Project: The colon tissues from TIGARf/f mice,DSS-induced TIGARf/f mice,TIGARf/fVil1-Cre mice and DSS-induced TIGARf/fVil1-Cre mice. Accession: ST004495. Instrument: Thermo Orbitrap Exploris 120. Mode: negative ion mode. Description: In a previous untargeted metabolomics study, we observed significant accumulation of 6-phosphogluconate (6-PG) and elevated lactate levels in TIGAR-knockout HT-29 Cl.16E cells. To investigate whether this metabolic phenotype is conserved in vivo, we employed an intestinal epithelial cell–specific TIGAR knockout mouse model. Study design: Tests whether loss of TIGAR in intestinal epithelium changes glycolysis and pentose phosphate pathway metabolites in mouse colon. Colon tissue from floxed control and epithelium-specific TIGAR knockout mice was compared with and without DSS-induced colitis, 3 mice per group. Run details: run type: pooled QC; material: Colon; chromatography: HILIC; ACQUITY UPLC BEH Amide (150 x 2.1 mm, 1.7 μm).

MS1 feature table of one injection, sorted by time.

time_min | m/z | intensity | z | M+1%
5.81 | 224.959 | 1.2e5 | - | -
5.81 | 229.008 | 7.9e4 | - | -
5.81 | 302.073 | 6.7e4 | 1 | 9
5.81 | 398.123 | 6.0e4 | 1 | 12
5.81 | 223.072 | 5.5e4 | 1 | 13
5.81 | 288.014 | 5.2e4 | - | -
5.81 | 239.077 | 5.2e4 | - | -
5.81 | 188.020 | 4.7e4 | - | -
5.81 | 329.029 | 4.4e4 | - | -
5.81 | 370.016 | 3.6e4 | - | -
5.81 | 171.874 | 3.5e4 | - | -
5.81 | 382.066 | 3.4e4 | - | -
5.81 | 275.054 | 3.3e4 | - | -
5.81 | 179.935 | 2.6e4 | - | -
5.81 | 183.963 | 2.3e4 | - | -
5.81 | 385.990 | 2.2e4 | - | -
5.82 | 169.878 | 9.0e4 | - | -
5.82 | 314.065 | 8.6e4 | 1 | 12
5.82 | 196.059 | 7.6e4 | 1 | 8
5.82 | 267.010 | 4.4e4 | - | -
5.82 | 183.029 | 3.6e4 | - | -
5.82 | 238.948 | 2.8e4 | - | -
5.82 | 367.099 | 2.2e4 | - | -
5.82 | 236.021 | 2.2e4 | - | -
5.83 | 341.083 | 2.7e5 | 1 | 10
5.83 | 278.088 | 2.2e5 | 1 | 11
5.83 | 204.078 | 1.6e5 | 1 | 11
5.83 | 167.878 | 1.1e5 | - | -
5.83 | 325.089 | 1.1e5 | 1 | 12
5.83 | 275.032 | 1.0e5 | - | -
5.83 | 260.078 | 4.6e4 | - | -
5.83 | 193.087 | 3.4e4 | - | -
5.83 | 262.093 | 3.3e4 | - | -
5.83 | 199.033 | 2.9e4 | - | -
5.83 | 320.048 | 2.5e4 | - | -
5.83 | 298.070 | 2.3e4 | - | -
5.83 | 386.094 | 2.1e4 | - | -
5.84 | 156.991 | 1.5e5 | 1 | 4
5.84 | 152.058 | 4.5e4 | - | -
5.84 | 185.994 | 3.2e4 | - | -
5.84 | 244.083 | 3.1e4 | - | -
5.84 | 350.139 | 2.6e4 | - | -
5.84 | 201.113 | 2.3e4 | - | -
5.85 | 238.994 | 4.2e4 | - | -
5.85 | 231.946 | 3.8e4 | - | -
5.85 | 233.943 | 2.5e4 | - | -
5.86 | 239.071 | 6.1e4 | - | -
5.86 | 162.940 | 2.5e4 | - | -
5.87 | 194.082 | 2.8e4 | - | -
5.88 | 172.958 | 1.5e5 | - | -
5.88 | 174.002 | 5.4e4 | - | -
5.88 | 397.221 | 2.2e4 | - | -
5.89 | 159.939 | 2.3e4 | - | -
5.89 | 158.939 | 1.7e5 | - | -
5.89 | 335.069 | 6.6e4 | 1 | 10
5.89 | 223.082 | 6.3e4 | - | -
5.89 | 338.043 | 5.2e4 | - | -
5.89 | 173.057 | 4.9e4 | - | -
5.89 | 372.145 | 3.3e4 | - | -
5.89 | 197.963 | 2.9e4 | - | -
5.89 | 295.050 | 2.8e4 | - | -
5.89 | 162.042 | 2.7e4 | - | -
5.89 | 163.061 | 2.7e4 | - | -
5.90 | 154.947 | 1.3e5 | - | -
5.90 | 209.034 | 6.1e4 | - | -
5.91 | 227.044 | 2.8e4 | - | -
5.91 | 176.843 | 2.4e4 | - | -
5.93 | 232.925 | 9.0e4 | - | -
5.93 | 211.036 | 3.2e4 | - | -
5.96 | 360.071 | 1.1e5 | 1 | 14
5.96 | 187.072 | 5.4e4 | - | -
5.96 | 337.044 | 2.7e4 | - | -
5.99 | 292.892 | 2.2e4 | - | -
6.00 | 159.030 | 6.1e4 | 1 | 8
6.00 | 213.018 | 3.7e4 | - | -
6.00 | 157.971 | 3.1e4 | - | -
6.01 | 287.052 | 6.2e4 | - | -
6.01 | 256.961 | 4.1e4 | - | -
6.02 | 150.042 | 2.5e4 | - | -
6.02 | 239.060 | 2.3e4 | - | -
6.02 | 222.030 | 7.6e4 | - | -
6.02 | 203.094 | 5.5e4 | - | -
6.02 | 238.948 | 5.3e4 | - | -
6.02 | 201.013 | 4.8e4 | - | -
6.02 | 160.911 | 4.6e4 | - | -
6.02 | 188.083 | 4.5e4 | - | -
6.02 | 210.038 | 4.4e4 | - | -
6.02 | 171.066 | 2.8e4 | - | -
6.02 | 244.083 | 2.5e4 | - | -
6.03 | 299.006 | 2.4e5 | 1 | 12
6.03 | 307.998 | 1.5e5 | - | -
6.03 | 381.009 | 1.2e5 | - | -
6.03 | 283.028 | 1.0e5 | - | -
6.03 | 266.082 | 9.7e4 | - | -
6.03 | 320.997 | 6.7e4 | - | -
6.03 | 191.067 | 4.5e4 | - | -
6.03 | 154.996 | 4.2e4 | - | -
6.03 | 181.072 | 2.8e4 | - | -
6.03 | 215.104 | 2.7e4 | - | -
6.03 | 210.017 | 2.3e4 | - | -
